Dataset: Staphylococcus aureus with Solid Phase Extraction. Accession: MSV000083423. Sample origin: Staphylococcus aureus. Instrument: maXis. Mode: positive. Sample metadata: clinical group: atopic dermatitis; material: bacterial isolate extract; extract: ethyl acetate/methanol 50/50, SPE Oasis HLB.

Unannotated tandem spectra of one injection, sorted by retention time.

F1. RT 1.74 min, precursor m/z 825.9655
strong (>30%): 825.967
medium (5-30%): 201.923 247.887 250.892 250.907 263.902 297.939 317.898 337.897 357.906 359.922 381.853 391.945 431.947 469.861 510.188 560.929 579.958 581.915 581.956 583.929 693.959

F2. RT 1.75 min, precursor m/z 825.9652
strong (>30%): 825.964
medium (5-30%): 245.893 266.881 449.905 693.962
weak (<5%): 265.855 284.890 331.821 357.902 358.906 364.947 372.657 375.209 377.924 467.927 477.959 527.969 545.924 584.909 634.149 694.949 822.042

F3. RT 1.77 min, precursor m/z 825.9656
strong (>30%): 825.971
medium (5-30%): 250.916 263.905 447.912 469.909 583.935 693.941 694.959 822.030
weak (<5%): 203.082 245.905 248.903 266.878 315.892 356.895 439.956 467.928 471.861 513.936 543.172 581.928 806.996

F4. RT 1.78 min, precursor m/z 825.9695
strong (>30%): 825.970
medium (5-30%): 243.895 265.906 364.683 581.948 695.965
weak (<5%): 185.946 227.915 229.927 245.886 247.887 252.937 261.918 266.886 319.940 359.891 408.938 438.720 451.911 471.914 559.905 622.960

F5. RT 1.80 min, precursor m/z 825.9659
strong (>30%): 825.965
medium (5-30%): 191.877 244.870 245.891 247.912 248.893 254.932 268.873 317.087 357.923 410.954 478.095 496.941 539.935 564.946 581.939 582.931 583.909 690.985 695.966 711.975
weak (<5%): 321.931

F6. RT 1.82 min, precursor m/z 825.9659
strong (>30%): 825.961
medium (5-30%): 170.963 260.940 263.903 268.868 299.928 315.894 344.926 411.937 469.924 583.935 693.950
weak (<5%): 228.914 245.880 245.903 264.891 337.892 360.878 411.971 579.941 695.952 712.946

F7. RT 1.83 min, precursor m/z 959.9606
strong (>30%): 283.113 318.076 333.921 398.188 452.068 455.035 580.903 601.946 618.985 789.971 957.897 957.985
medium (5-30%): 565.963 713.971 805.966 845.938 958.236

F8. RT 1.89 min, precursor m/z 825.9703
strong (>30%): 825.968
medium (5-30%): 245.890 263.808 263.895 275.963 283.109 284.893 299.930 313.135 342.901 397.072 405.000 467.916 472.020 472.910 531.951 581.887 581.951 665.987 693.942 695.951 747.027

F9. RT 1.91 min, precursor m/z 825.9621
strong (>30%): 825.967
medium (5-30%): 229.917 245.897 249.906 581.921 693.944
weak (<5%): 227.927 236.971 266.863 330.926 335.907 355.911 358.926 366.962 469.872 542.970 581.869 583.933 695.940 702.899 765.311 797.988

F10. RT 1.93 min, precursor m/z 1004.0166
strong (>30%): 943.993 944.993
medium (5-30%): 278.093 283.111 435.950 464.006 485.989 494.937 514.081 514.141 683.130 722.797 845.967 945.829 946.002
weak (<5%): 696.846 769.959 790.022 876.777 925.033 943.747 946.381

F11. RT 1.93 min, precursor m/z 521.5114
strong (>30%): 261.123
medium (5-30%): 225.122 262.127 320.930 329.205 351.981 433.942 436.121 493.511
weak (<5%): 457.783

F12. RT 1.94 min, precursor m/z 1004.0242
strong (>30%): 283.103 943.992
medium (5-30%): 84.078 337.257 390.216 410.089 411.005 450.783 452.981 508.988 512.692 540.022 565.933 682.916 684.907 772.797 811.974 922.033 943.674 943.816 944.990 945.054

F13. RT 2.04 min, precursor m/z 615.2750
strong (>30%): 247.110 615.269
medium (5-30%): 150.056 167.121 168.098 186.967 210.093 229.141 248.072 248.116 351.155 353.254 358.138 358.241 368.060 369.167 370.179 371.898 417.118 432.873 434.975 613.229

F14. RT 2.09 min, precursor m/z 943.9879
strong (>30%): 943.988
medium (5-30%): 251.089 274.087 424.476 601.935
weak (<5%): 169.072 413.894 565.948 669.841 733.920 789.979 849.984 923.541

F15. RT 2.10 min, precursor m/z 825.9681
strong (>30%): 825.968
medium (5-30%): 246.920 262.888 263.899 265.903 275.900 309.906 318.946 337.896 339.914 450.119 469.915 581.933 693.953 695.946
weak (<5%): 245.935 295.921 317.894 490.912 579.931 583.943 732.064

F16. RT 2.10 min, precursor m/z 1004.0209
strong (>30%): 943.998
medium (5-30%): 168.066 273.925 322.249 371.028 407.229 411.791 413.142 430.128 441.461 497.150 510.480 521.225 565.971 744.056 769.996 802.862 825.974 922.942 928.086 945.000 946.078

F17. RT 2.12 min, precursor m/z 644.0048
strong (>30%): 644.005
medium (5-30%): 343.220 356.131 358.238 405.007 419.073 542.219 557.148 568.915 621.191 641.804 642.057

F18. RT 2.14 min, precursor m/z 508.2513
strong (>30%): 508.248
medium (5-30%): 93.044 110.071 120.057 213.059 227.107 228.101 275.155 282.116 305.022 324.143 340.088 367.173 391.213 420.193 446.197
weak (<5%): 228.216 245.133 273.135 311.052 392.222 419.209

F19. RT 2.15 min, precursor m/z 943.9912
strong (>30%): 943.999
medium (5-30%): 205.111 418.175 454.941 502.888 521.204 545.957 546.952 565.968 629.868 675.961 677.859 684.075 696.961 749.961 903.002
weak (<5%): 342.912 441.995 620.264 733.919 750.825 907.022

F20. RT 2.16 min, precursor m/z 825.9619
strong (>30%): 825.968
medium (5-30%): 213.843 245.883 250.924 337.904 376.911 469.913 693.965 701.295
weak (<5%): 193.960 229.926 236.954 243.892 250.900 307.917 327.935 337.943 339.903 339.939 467.922 471.909 581.929

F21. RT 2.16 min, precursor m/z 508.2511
strong (>30%): 508.247
medium (5-30%): 172.111 191.122 217.112 227.107 228.117 251.145 268.140 282.087 307.077 392.208 399.708 419.199 462.226 475.224
weak (<5%): 110.070

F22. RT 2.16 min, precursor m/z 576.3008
strong (>30%): 217.119 235.121 266.123 314.169 346.140
medium (5-30%): 183.150 226.120 238.135 272.140 303.108 314.658 315.124 315.151 335.184 349.198 363.175 391.175 403.163 408.201 525.296 573.304 576.302

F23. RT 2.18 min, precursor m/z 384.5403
strong (>30%): 101.072 110.068 155.093 183.149 199.109 207.122 208.103 217.118 218.121 235.119 249.098 259.135 266.125 314.169 358.164
medium (5-30%): 166.102 199.079 202.117 267.130 268.124 363.177 363.192

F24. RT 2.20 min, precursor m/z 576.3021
strong (>30%): 217.118 266.123 314.165 363.173
medium (5-30%): 120.063 167.122 191.080 195.109 206.108 207.129 233.103 235.118 237.115 249.098 315.168 406.213 458.080 472.243 500.242 502.776 573.308 576.299

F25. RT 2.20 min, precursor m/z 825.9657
strong (>30%): 825.964
medium (5-30%): 243.898 245.891 248.915 249.036 254.917 263.898 290.925 337.897 357.908 377.903 416.155 431.945 451.910 452.934 457.118 563.935 581.927 584.898 693.938 715.272 822.013

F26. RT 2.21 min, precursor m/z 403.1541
strong (>30%): 244.127 403.157
medium (5-30%): 119.088 136.071 165.059 189.022 197.129 217.117 231.051 236.125 259.029 272.128 281.198 327.166 335.210

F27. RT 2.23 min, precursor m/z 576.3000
strong (>30%): 217.118 235.119 266.125 314.175 315.171
medium (5-30%): 126.052 199.106 207.118 219.123 227.103 249.099 266.097 302.148 319.269 350.138 360.054 363.175 380.196 467.160 491.222 573.307 576.298

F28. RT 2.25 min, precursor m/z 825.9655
strong (>30%): 825.969
medium (5-30%): 243.894 245.885 248.892 263.901 324.938 337.909 395.744 449.922 489.939 581.937 583.941 693.949
weak (<5%): 183.042 214.931 303.031 432.723 467.526 582.920 643.992 741.104 789.977

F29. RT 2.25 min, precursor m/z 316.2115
strong (>30%): 316.208
medium (5-30%): 103.096 173.132 178.073 183.148 195.120 199.092 201.123 217.017 240.133 250.877 268.021

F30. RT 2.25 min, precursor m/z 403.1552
strong (>30%): 403.156
medium (5-30%): 111.082 129.107 199.064 221.091 245.134 250.107 301.056 302.157 319.045 337.191 373.175 380.874
weak (<5%): 204.904 377.212

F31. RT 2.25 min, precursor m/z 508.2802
strong (>30%): 217.117 314.168
medium (5-30%): 181.097 193.133 209.093 218.119 248.128 277.219 281.021 281.115 300.144 346.157 362.173 363.163 397.119 437.263 465.528 469.108 483.146 488.240 492.258
weak (<5%): 315.173

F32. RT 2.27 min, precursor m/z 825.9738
strong (>30%): 825.965
medium (5-30%): 233.903 245.887 246.873 263.900 268.883 274.932 295.047 300.912 323.128 350.111 369.102 419.079 433.939 451.913 469.930 545.939 559.937 581.933 645.213 789.966 823.426

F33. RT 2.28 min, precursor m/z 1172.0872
strong (>30%): 943.997 944.998
medium (5-30%): 251.077 253.074 269.088 323.232 348.842 408.161 421.235 657.819 680.219 695.697 752.165 841.043 945.992
weak (<5%): 161.020 509.898 645.019 922.044 1054.974 1077.950 1135.120

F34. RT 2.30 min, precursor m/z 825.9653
strong (>30%): 825.960
medium (5-30%): 217.121 245.884 247.884 260.072 263.900 270.928 342.932 357.921 380.897 383.121 451.915 469.918 532.306 549.003 561.937 563.915 581.934 582.942 635.155 693.914 693.972

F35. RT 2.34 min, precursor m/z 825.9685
strong (>30%): 825.974
medium (5-30%): 171.956 245.891 299.927 335.905 355.913 581.931 582.945 583.942 644.010 693.944
weak (<5%): 247.900 294.038 305.174 467.911 472.856 472.907 477.961 583.906 630.315 670.005 675.972

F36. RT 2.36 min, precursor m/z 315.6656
strong (>30%): 102.056 120.085 129.102 130.048 131.040 139.093 183.089 186.130 197.126 200.149 201.123 217.140 227.100 240.135 244.129 258.158 261.116 270.190 275.182 300.052 304.172 309.192

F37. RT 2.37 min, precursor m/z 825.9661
strong (>30%): 825.974
medium (5-30%): 129.066 224.905 243.900 245.909 247.893 252.942 256.963 274.139 314.173 333.122 337.902 357.902 384.157 469.911 524.081 535.636 566.617 579.946 581.925 582.951 693.944

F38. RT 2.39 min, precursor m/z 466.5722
strong (>30%): 166.054
medium (5-30%): 123.055 167.055 167.117 173.122 183.148 193.136 196.115 208.116 235.116 265.120 266.132 278.149 296.159 306.161 335.179 346.150 349.225 357.185 363.173 367.242 395.229

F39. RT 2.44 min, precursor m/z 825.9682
strong (>30%): 825.956
medium (5-30%): 229.922 238.119 245.893 247.930 263.909 264.880 319.925 321.949 327.970 335.908 357.908 358.892 363.165 376.878 431.941 468.944 581.938 582.905 693.948 695.944 789.977

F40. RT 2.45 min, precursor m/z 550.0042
strong (>30%): 132.980 211.144 216.970 218.129 227.901 229.923 230.868 244.126 250.915 261.119 271.168 297.012 298.182 322.834 355.183 433.948 483.195 498.760 509.492 527.003 527.493 548.286

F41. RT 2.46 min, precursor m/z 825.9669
strong (>30%): 825.969
medium (5-30%): 176.987 226.119 228.917 245.108 245.906 262.872 263.913 319.936 337.904 355.908 445.904 465.972 469.922 471.919 472.904 479.179 479.927 551.660 561.567 581.919 693.943

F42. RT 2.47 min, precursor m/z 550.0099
strong (>30%): 244.129
medium (5-30%): 98.064 132.977 133.940 133.970 166.940 181.141 183.151 197.124 211.148 214.187 215.138 229.919 247.939 251.135 266.880 299.925 319.191 343.210 386.464 440.256 475.233

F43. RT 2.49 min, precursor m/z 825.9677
strong (>30%): 825.962
medium (5-30%): 245.896 319.926 357.909 449.908 516.140 579.937 695.949
weak (<5%): 237.958 245.935 268.132 269.956 311.104 338.110 427.910 458.095 467.918 469.930 526.990 565.123 582.924 616.063

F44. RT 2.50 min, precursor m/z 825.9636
strong (>30%): 825.972
medium (5-30%): 166.028 244.866 245.890 335.910 337.903 337.949 357.901 391.930 460.206 469.927 475.226 581.928 582.896 582.950 677.988 693.937 696.004 696.970 789.855 791.003 792.722

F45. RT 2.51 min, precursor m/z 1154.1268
strong (>30%): 944.000
medium (5-30%): 256.864 418.212 579.940 580.311 630.337 652.774 750.043 943.442 943.842 943.890 944.988 945.031 945.612
weak (<5%): 355.326 549.226 746.399 757.164 823.286 922.028 946.062 1152.622

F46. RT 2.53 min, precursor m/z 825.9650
strong (>30%): 825.968
medium (5-30%): 245.889 249.894 252.930 319.938 453.742 469.923 478.179 570.003 581.911 582.930 694.965 720.200
weak (<5%): 241.935 305.102 307.903 337.904 340.948 358.900 470.901 541.207 673.944

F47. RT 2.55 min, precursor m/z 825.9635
strong (>30%): 825.964
medium (5-30%): 173.994 228.905 238.126 245.892 245.942 246.920 247.890 263.902 274.947 305.124 339.939 360.902 441.234 447.925 469.903 471.060 471.917 578.242 583.930 684.249 693.940

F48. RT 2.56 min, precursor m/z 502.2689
strong (>30%): 502.267
medium (5-30%): 116.069 129.104 182.083 197.117 217.117 222.131 226.120 241.124 251.159 263.126 292.074 303.127 314.171 359.194 369.172 369.205 377.211 387.208 388.206 389.240 401.944

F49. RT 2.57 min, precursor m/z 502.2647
strong (>30%): 502.270
medium (5-30%): 116.067 121.083 129.105 183.093 200.118 205.096 231.126 240.132 251.153 263.136 304.140 331.113 340.146 359.181 360.206 361.207 369.191 370.172 387.206 430.785 487.207

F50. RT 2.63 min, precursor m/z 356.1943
strong (>30%): 356.190
medium (5-30%): 188.068 197.079 225.156 271.148 285.331 286.114 286.996 310.015 314.117 320.171 331.072 354.075 354.661
weak (<5%): 285.311

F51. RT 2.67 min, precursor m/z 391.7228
strong (>30%): 147.080 200.137 228.134
medium (5-30%): 130.050 141.104 148.076 183.110 183.148 193.112 211.100 235.830 248.127 254.157 280.135 291.137 298.918 308.188 309.196 359.177 362.241 364.178 389.245

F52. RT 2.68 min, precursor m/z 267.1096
strong (>30%): 267.108
medium (5-30%): 109.102 116.083 155.983 243.026 244.078 245.003

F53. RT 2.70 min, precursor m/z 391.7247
strong (>30%): 200.140 228.133
medium (5-30%): 86.094 126.050 147.072 170.042 171.111 183.107 183.148 184.116 195.105 201.141 244.164 248.123 249.128 262.191 264.135 266.149 278.066 280.201 308.191 327.163

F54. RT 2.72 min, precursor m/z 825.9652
strong (>30%): 825.969
medium (5-30%): 175.989 211.020 270.128 275.943 324.071 336.894 339.916 349.106 359.906 405.031 450.889 465.195 469.919 471.906 473.140 543.951 580.293 581.923 597.245 627.241 822.015

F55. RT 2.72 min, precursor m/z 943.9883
strong (>30%): 943.993
medium (5-30%): 251.157 268.116 417.205 434.778 444.742 491.254 495.092 505.864 527.200 570.822 616.176 663.258 665.216 677.980 687.202 777.377 940.968
weak (<5%): 544.276 618.219 881.974 911.114

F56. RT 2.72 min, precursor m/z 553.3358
strong (>30%): 229.157 553.341
medium (5-30%): 126.059 155.126 161.009 167.081 183.154 184.085 211.143 212.101 226.117 230.155 256.010 294.118 301.169 309.126 339.164 343.146 343.202 454.926 473.185 480.234

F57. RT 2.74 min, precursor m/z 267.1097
strong (>30%): 267.107
medium (5-30%): 97.102 111.065 151.116 160.126 224.901

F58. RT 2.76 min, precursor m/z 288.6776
strong (>30%): 110.072 116.069 223.154 251.152
medium (5-30%): 86.085 86.104 116.031 178.133 229.086 239.137 252.152
weak (<5%): 279.122

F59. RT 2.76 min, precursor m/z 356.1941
strong (>30%): 356.192
medium (5-30%): 87.098 120.079 172.073 234.056 271.053 271.140 272.057 272.145 292.122 301.164 336.188 339.021 343.185
weak (<5%): 164.105 201.124 275.003 318.936 340.008 347.151 351.168

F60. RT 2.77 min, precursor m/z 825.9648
strong (>30%): 825.960
medium (5-30%): 161.104 175.983 216.124 244.878 245.896 247.889 247.936 264.878 297.109 319.933 335.906 337.897 471.911 487.474 545.997 581.209 581.935 677.976 693.934 700.123 823.043

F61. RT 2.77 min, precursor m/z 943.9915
strong (>30%): 943.992
medium (5-30%): 213.122 282.058 325.876 345.126 455.158 508.179 526.293 533.697 540.051 556.322 642.215 647.302 690.297 698.267 755.277 789.977 902.038 922.006 940.979
weak (<5%): 115.958 826.213

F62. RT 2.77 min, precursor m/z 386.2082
strong (>30%): 203.101 243.146 319.093
medium (5-30%): 150.062 169.102 171.146 176.064 212.102 251.723 256.125 268.158 283.075 289.153 290.153 317.064 327.164 345.053 349.290 359.156 362.236 367.060 384.248

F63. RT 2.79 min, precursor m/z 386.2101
strong (>30%): 106.047 204.111 243.149 271.145 317.060
medium (5-30%): 96.082 116.075 120.080 195.116 197.120 197.136 211.144 214.132 244.149 278.158 282.113 289.147 311.184 327.182 343.088 346.046 358.076
